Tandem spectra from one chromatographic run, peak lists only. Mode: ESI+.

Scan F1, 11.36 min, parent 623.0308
mass:
623.031, 558.025, 541.009, 540.004, 477.986, 475.994, 455.991, 415.973, 413.972, 393.966, 351.959, 333.948, 331.955, 289.942
RelativeIntensity:
78, 30, 12, 100, 41, 24, 15, 18, 12, 41, 11, 9, 8, 8

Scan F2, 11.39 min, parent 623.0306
mass:
623.033, 558.022, 541.002, 540.003, 477.985, 475.991, 455.979, 415.968, 413.973, 393.970, 351.958, 331.953, 291.942, 289.946
RelativeIntensity:
92, 25, 12, 100, 38, 21, 10, 18, 24, 32, 16, 15, 12, 10

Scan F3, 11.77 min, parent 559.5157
mass:
559.517, 557.441, 515.251, 330.118, 306.018, 175.034, 164.996, 151.062, 135.006
RelativeIntensity:
100, 15, 5, 7, 5, 8, 6, 5, 5

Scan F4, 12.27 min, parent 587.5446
mass:
587.542, 529.197, 526.215, 383.007, 354.151, 232.056, 221.080, 207.115, 135.005, 115.092
RelativeIntensity:
100, 5, 5, 6, 5, 5, 5, 7, 5, 5

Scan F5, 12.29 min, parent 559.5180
mass:
559.516, 360.191, 340.119, 312.294, 279.107, 273.008, 203.062, 176.068, 172.976
RelativeIntensity:
100, 6, 5, 5, 6, 5, 5, 10, 6

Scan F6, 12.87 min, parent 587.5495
mass:
587.549, 585.441, 584.197, 381.989, 340.029, 330.075, 301.084, 193.010, 176.068, 176.035, 175.037, 162.051, 123.092
RelativeIntensity:
100, 7, 7, 5, 6, 6, 5, 6, 9, 5, 21, 8, 5

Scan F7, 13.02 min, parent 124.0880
mass:
124.087, 107.060, 106.066
RelativeIntensity:
100, 8, 12

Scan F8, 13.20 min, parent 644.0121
mass:
644.009, 599.194, 572.257, 555.249, 554.248, 536.237, 474.197, 339.196, 244.125, 229.160, 189.091, 171.076, 143.079, 120.081
RelativeIntensity:
10, 3, 14, 26, 100, 4, 3, 3, 3, 5, 3, 4, 3, 4

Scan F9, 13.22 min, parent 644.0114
mass:
644.014, 572.258, 572.207, 570.216, 556.247, 555.247, 554.245, 554.175, 536.237, 462.268, 245.122, 240.064, 229.157, 186.127
RelativeIntensity:
5, 13, 4, 6, 9, 22, 100, 4, 5, 6, 4, 5, 5, 5

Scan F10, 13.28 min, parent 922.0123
mass:
922.010, 677.914, 570.218, 556.247, 555.252, 554.242, 462.286, 338.257, 292.094, 274.096, 232.086, 230.113, 229.154, 215.145
RelativeIntensity:
100, 4, 4, 2, 3, 13, 5, 3, 3, 3, 3, 4, 4, 3

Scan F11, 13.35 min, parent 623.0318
mass:
623.032, 558.016, 541.008, 540.005, 477.988, 475.993, 457.983, 455.986, 415.972, 413.977, 393.971, 351.959, 331.953, 289.944
RelativeIntensity:
100, 32, 12, 91, 38, 22, 5, 22, 13, 12, 21, 7, 10, 5

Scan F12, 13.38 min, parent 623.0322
mass:
623.032, 558.018, 541.009, 540.006, 477.989, 475.993, 457.984, 455.988, 415.972, 413.977, 393.970, 351.960, 331.953, 289.944
RelativeIntensity:
93, 31, 13, 100, 43, 22, 8, 22, 14, 13, 25, 10, 11, 7

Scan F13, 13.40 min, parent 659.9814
mass:
572.221, 571.210, 570.222, 569.216, 568.213, 560.269, 535.202, 534.198, 462.271, 284.120, 244.131, 229.150, 213.092, 186.124
RelativeIntensity:
13, 14, 100, 9, 16, 18, 12, 18, 11, 9, 9, 15, 8, 8

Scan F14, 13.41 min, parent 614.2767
mass:
573.227, 572.221, 556.230, 555.244, 554.243, 552.221, 536.196, 534.195, 519.164, 518.180, 517.190, 516.183, 462.262, 337.246
RelativeIntensity:
19, 31, 17, 31, 100, 12, 23, 30, 12, 29, 19, 40, 30, 18

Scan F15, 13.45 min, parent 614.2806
mass:
573.224, 572.217, 571.218, 570.216, 555.251, 554.246, 536.195, 535.209, 534.204, 518.190, 517.185, 516.190, 462.269, 319.241
RelativeIntensity:
16, 51, 30, 14, 33, 100, 16, 14, 17, 16, 24, 29, 31, 16

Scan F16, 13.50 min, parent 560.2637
mass:
560.264, 558.248, 557.249, 554.247, 534.192, 524.240, 517.171, 516.192, 506.231, 354.170, 337.251, 305.015, 294.232, 120.082
RelativeIntensity:
100, 7, 6, 17, 5, 5, 5, 9, 4, 4, 11, 4, 4, 5

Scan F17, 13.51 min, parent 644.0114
mass:
644.006, 573.263, 572.259, 560.256, 555.248, 554.243, 534.182, 518.186, 462.264, 337.251, 243.136, 227.105, 152.055, 120.083
RelativeIntensity:
11, 6, 10, 5, 30, 100, 4, 4, 6, 4, 3, 4, 3, 4

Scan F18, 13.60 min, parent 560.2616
mass:
560.263, 558.237, 557.248, 554.246, 552.229, 524.234, 506.254, 338.263, 337.253, 295.221, 172.051, 171.079, 147.115, 96.028
RelativeIntensity:
100, 9, 6, 11, 5, 7, 6, 7, 8, 5, 6, 8, 7, 6

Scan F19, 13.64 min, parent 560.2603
mass:
560.262, 558.226, 555.943, 554.250, 534.126, 524.239, 491.727, 477.994, 407.103, 337.288, 319.237, 226.153, 204.078, 181.138
RelativeIntensity:
100, 5, 4, 5, 4, 10, 5, 4, 4, 4, 5, 4, 4, 4

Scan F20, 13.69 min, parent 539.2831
mass:
539.280, 520.278, 503.268, 502.258, 484.249, 414.268, 413.267, 396.260, 395.256, 377.238, 359.235, 337.252, 150.009, 148.005
RelativeIntensity:
7, 9, 11, 23, 30, 15, 27, 14, 27, 8, 8, 10, 8, 100

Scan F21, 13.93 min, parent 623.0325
mass:
623.032, 558.015, 541.008, 540.005, 477.989, 475.994, 457.982, 455.987, 415.971, 413.976, 393.969, 351.956, 331.954, 289.943
RelativeIntensity:
100, 35, 10, 98, 39, 20, 6, 18, 15, 13, 22, 7, 10, 6

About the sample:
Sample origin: Cutibacterium acnes
Instrument: maXis
Preparation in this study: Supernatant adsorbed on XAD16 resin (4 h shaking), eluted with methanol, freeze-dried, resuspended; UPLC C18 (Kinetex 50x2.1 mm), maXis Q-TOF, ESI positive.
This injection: strain: KPA171202; medium: BHI liquid medium; treatment: monoculture; method: C18 reversed phase, ESI positive, maXis Q-TOF; setting: anaerobic culture; material: culture supernatant XAD16 extract
Study: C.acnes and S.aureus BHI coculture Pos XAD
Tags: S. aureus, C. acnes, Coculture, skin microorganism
